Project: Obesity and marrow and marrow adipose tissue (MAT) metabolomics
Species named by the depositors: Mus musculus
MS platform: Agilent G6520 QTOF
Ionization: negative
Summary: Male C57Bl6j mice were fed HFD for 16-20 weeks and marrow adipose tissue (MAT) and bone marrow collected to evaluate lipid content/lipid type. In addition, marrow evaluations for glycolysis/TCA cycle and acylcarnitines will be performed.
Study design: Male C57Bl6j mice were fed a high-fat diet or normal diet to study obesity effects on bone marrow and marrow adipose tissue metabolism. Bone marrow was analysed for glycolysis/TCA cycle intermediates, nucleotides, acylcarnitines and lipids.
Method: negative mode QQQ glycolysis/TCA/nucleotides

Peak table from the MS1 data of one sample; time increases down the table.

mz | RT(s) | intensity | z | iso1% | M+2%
268.806 | 673 | 4.0e2 | - | - | -
697.351 | 673 | 3.4e2 | - | - | -
501.270 | 675 | 6.2e2 | - | - | -
152.884 | 675 | 5.1e2 | - | - | -
527.280 | 675 | 4.6e2 | - | - | -
365.886 | 675 | 4.2e2 | - | - | -
458.223 | 675 | 4.2e2 | - | - | -
317.096 | 676 | 6.2e2 | - | - | -
119.031 | 676 | 5.0e2 | - | - | -
272.889 | 676 | 4.8e2 | - | - | -
513.292 | 676 | 4.7e2 | - | - | -
463.270 | 676 | 3.8e2 | - | - | -
346.877 | 677 | 7.8e2 | - | - | -
331.103 | 677 | 6.5e2 | - | - | -
471.944 | 677 | 4.4e2 | - | - | -
290.908 | 677 | 4.1e2 | - | - | -
153.869 | 678 | 6.9e2 | - | - | -
174.954 | 678 | 5.9e2 | - | - | -
112.052 | 678 | 3.1e2 | - | - | -
621.319 | 679 | 5.6e2 | - | - | -
663.348 | 679 | 3.8e2 | - | - | -
517.274 | 679 | 3.6e2 | - | - | -
529.287 | 680 | 7.5e2 | - | - | -
257.932 | 680 | 5.9e2 | - | - | -
130.087 | 680 | 4.4e2 | - | - | -
458.217 | 680 | 3.3e2 | - | - | -
488.278 | 681 | 6.9e2 | - | - | -
358.156 | 681 | 4.1e2 | - | - | -
347.091 | 682 | 7.4e2 | - | - | -
329.095 | 682 | 7.3e2 | - | - | -
415.178 | 682 | 4.6e2 | - | - | -
304.062 | 683 | 4.7e2 | - | - | -
389.118 | 684 | 4.0e2 | - | - | -
460.236 | 684 | 4.0e2 | - | - | -
171.139 | 684 | 3.8e2 | - | - | -
472.253 | 685 | 6.7e2 | - | - | -
289.911 | 686 | 7.8e2 | - | - | -
288.069 | 686 | 7.5e2 | - | - | -
503.277 | 686 | 7.3e2 | - | - | -
253.021 | 686 | 5.5e2 | - | - | -
513.304 | 686 | 5.2e2 | - | - | -
290.907 | 687 | 5.6e2 | - | - | -
517.283 | 687 | 4.8e2 | - | - | -
367.066 | 687 | 4.3e2 | - | - | -
462.268 | 687 | 3.9e2 | - | - | -
360.146 | 687 | 3.7e2 | - | - | -
473.259 | 687 | 3.5e2 | - | - | -
314.908 | 688 | 4.5e2 | - | - | -
502.250 | 689 | 3.6e2 | - | - | -
421.220 | 689 | 3.3e2 | - | - | -
434.976 | 689 | 3.2e2 | - | - | -
727.364 | 689 | 2.9e2 | - | - | -
503.272 | 690 | 7.3e2 | - | - | -
697.349 | 690 | 3.7e2 | - | - | -
486.253 | 691 | 7.6e2 | - | - | -
257.935 | 691 | 4.3e2 | - | - | -
306.068 | 692 | 5.1e2 | - | - | -
474.234 | 693 | 4.4e2 | - | - | -
282.251 | 694 | 4.7e2 | - | - | -
530.303 | 694 | 3.6e2 | - | - | -
358.155 | 695 | 3.1e2 | - | - | -
530.311 | 695 | 3.1e2 | - | - | -
488.283 | 696 | 5.6e2 | - | - | -
168.988 | 696 | 4.2e2 | - | - | -
335.904 | 696 | 3.1e2 | - | - | -
329.094 | 697 | 7.4e2 | - | - | -
337.902 | 697 | 3.3e2 | - | - | -
458.220 | 698 | 4.0e2 | - | - | -
59.014 | 698 | 6.8e2 | - | - | -
388.137 | 698 | 6.4e2 | - | - | -
488.274 | 699 | 7.1e2 | - | - | -
276.052 | 699 | 6.6e2 | - | - | -
471.259 | 699 | 4.7e2 | - | - | -
445.230 | 700 | 4.1e2 | - | - | -
404.996 | 700 | 3.4e2 | - | - | -
289.909 | 701 | 6.4e2 | - | - | -
317.096 | 701 | 5.6e2 | - | - | -
253.219 | 702 | 6.1e2 | - | - | -
621.324 | 702 | 4.9e2 | - | - | -
390.129 | 702 | 3.2e2 | - | - | -
130.088 | 702 | 3.1e2 | - | - | -
311.905 | 703 | 6.6e2 | - | - | -
531.287 | 703 | 4.3e2 | - | - | -
116.072 | 704 | 7.7e2 | - | - | -
463.266 | 704 | 5.4e2 | - | - | -
661.374 | 704 | 4.2e2 | - | - | -
462.265 | 704 | 3.7e2 | - | - | -
472.250 | 705 | 6.6e2 | - | - | -
248.042 | 705 | 5.3e2 | - | - | -
94.926 | 705 | 3.7e2 | - | - | -
152.886 | 705 | 3.5e2 | - | - | -
529.294 | 706 | 6.3e2 | - | - | -
198.955 | 706 | 5.9e2 | - | - | -
173.958 | 706 | 5.1e2 | - | - | -
174.839 | 706 | 4.9e2 | - | - | -
528.282 | 706 | 3.7e2 | - | - | -
471.943 | 706 | 3.5e2 | - | - | -
314.907 | 706 | 3.5e2 | - | - | -
484.240 | 706 | 3.5e2 | - | - | -
341.033 | 707 | 7.1e2 | - | - | -
